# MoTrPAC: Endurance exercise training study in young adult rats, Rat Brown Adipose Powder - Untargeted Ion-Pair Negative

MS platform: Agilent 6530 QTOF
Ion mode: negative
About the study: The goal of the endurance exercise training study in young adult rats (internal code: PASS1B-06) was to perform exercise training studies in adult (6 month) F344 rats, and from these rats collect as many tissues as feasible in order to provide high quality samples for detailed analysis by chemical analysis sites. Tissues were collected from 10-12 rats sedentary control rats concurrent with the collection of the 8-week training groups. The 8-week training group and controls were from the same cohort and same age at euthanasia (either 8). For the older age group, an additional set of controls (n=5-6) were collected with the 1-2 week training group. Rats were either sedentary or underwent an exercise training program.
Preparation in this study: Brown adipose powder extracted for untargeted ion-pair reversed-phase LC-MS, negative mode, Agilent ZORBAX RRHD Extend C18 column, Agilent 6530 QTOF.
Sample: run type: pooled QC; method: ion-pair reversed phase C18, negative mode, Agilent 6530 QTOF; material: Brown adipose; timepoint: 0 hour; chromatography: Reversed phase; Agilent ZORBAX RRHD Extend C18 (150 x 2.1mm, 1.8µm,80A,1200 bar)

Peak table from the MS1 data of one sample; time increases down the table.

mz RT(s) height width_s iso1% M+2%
546.301 915 5.7e3 6 23 -
469.284 915 5.6e3 5 - -
838.268 915 4.9e3 4 - -
386.194 915 4.8e3 5 - -
673.368 915 4.7e3 5 46 -
692.314 915 4.4e3 5 31 -
753.290 915 4.3e3 4 - -
923.245 915 3.5e3 4 - -
460.283 915 3.5e3 5 46 -
889.229 915 3.4e3 5 - -
862.266 915 3.3e3 5 - -
713.351 915 2.9e3 5 - -
1008.224 915 2.6e3 4 - -
563.271 915 2.5e3 5 - -
1093.199 915 2.2e3 4 - -
461.365 915 2.1e3 8 - -
777.290 915 2.0e3 5 - -
494.301 916 5.2e3 28 - -
481.331 916 4.9e3 4 48 -
62.987 916 3.0e3 4 - -
684.409 916 2.8e3 5 42 -
1078.666 917 3.5e3 5 - -
513.309 917 3.3e3 5 26 -
622.235 917 3.0e3 5 - -
707.209 917 2.8e3 4 - -
299.201 917 2.6e3 6 - -
444.198 917 2.5e3 5 - -
459.130 917 2.3e3 4 - -
1022.672 917 2.1e3 4 64 -
521.310 917 1.9e3 5 - -
792.189 917 1.8e3 5 - -
537.256 918 6.0e3 6 32 -
1032.588 918 3.8e3 4 - -
857.530 918 2.8e3 4 52 -
441.223 918 2.4e3 5 - -
854.556 918 2.3e3 4 - -
1117.566 918 1.9e3 4 - -
601.364 918 1.8e3 5 - -
437.292 919 6.2e3 5 - -
143.991 919 5.1e3 19 - -
540.332 919 4.8e3 6 32 -
806.502 919 4.5e3 9 - -
1134.658 919 3.5e3 5 54 -
528.474 919 3.3e3 15 47 -
721.327 919 2.9e3 7 - -
724.303 919 2.6e3 8 - -
530.304 919 2.5e3 6 - -
352.245 919 2.4e3 15 - -
527.406 919 2.2e3 3 - -
556.445 919 2.1e3 4 - -
792.486 919 2.0e3 8 - -
718.353 919 1.8e3 9 - -
353.218 920 4.3e3 9 24 -
807.506 920 4.0e3 6 25 -
820.516 920 3.8e3 8 66 -
905.496 920 1.9e3 11 52 -
281.249 921 5.5e3 10 22 -
1045.665 921 2.6e3 6 52 -
368.239 921 1.9e3 5 - -
351.221 922 7.9e3 5 - -
381.247 922 5.5e3 13 36 -
572.317 922 3.7e3 7 - -
472.233 922 2.9e3 7 33 -
265.217 922 2.6e3 5 - -
1023.486 922 2.4e3 12 50 -
401.265 922 2.2e3 4 - -
141.017 923 4.3e3 19 - -
405.223 923 2.4e3 5 - -
563.271 924 7.5e3 5 - -
973.626 924 3.1e3 4 53 -
363.221 924 2.9e3 5 - -
406.187 924 2.1e3 6 - -
560.294 924 2.0e3 7 - -
1058.603 924 1.9e3 4 - -
1163.645 925 4.8e3 7 60 27
665.340 925 4.0e3 7 46 -
648.249 925 3.4e3 7 - -
733.225 925 2.9e3 5 25 -
818.203 925 2.1e3 5 - -
903.180 925 2.1e3 6 - -
437.291 926 6.6e3 5 - -
1104.682 926 6.0e3 4 69 19
662.367 926 4.3e3 5 30 -
1189.660 926 4.0e3 5 56 -
832.514 926 1.9e3 4 72 -
1049.498 926 1.8e3 6 47 -
999.641 926 1.7e3 4 - -
1178.177 927 6.4e3 8 41 10
774.564 927 5.4e3 5 50 20
729.385 927 5.1e3 5 38 -
633.352 927 3.8e3 6 44 -
748.550 927 3.7e3 5 42 -
435.252 927 2.7e3 6 - -
353.215 927 2.1e3 7 - -
566.344 927 2.0e3 8 - -
507.441 928 4.8e3 5 - -
435.128 928 3.7e3 6 - -
529.427 928 3.6e3 6 - -
457.400 928 3.3e3 5 24 -
420.198 928 2.8e3 6 - -
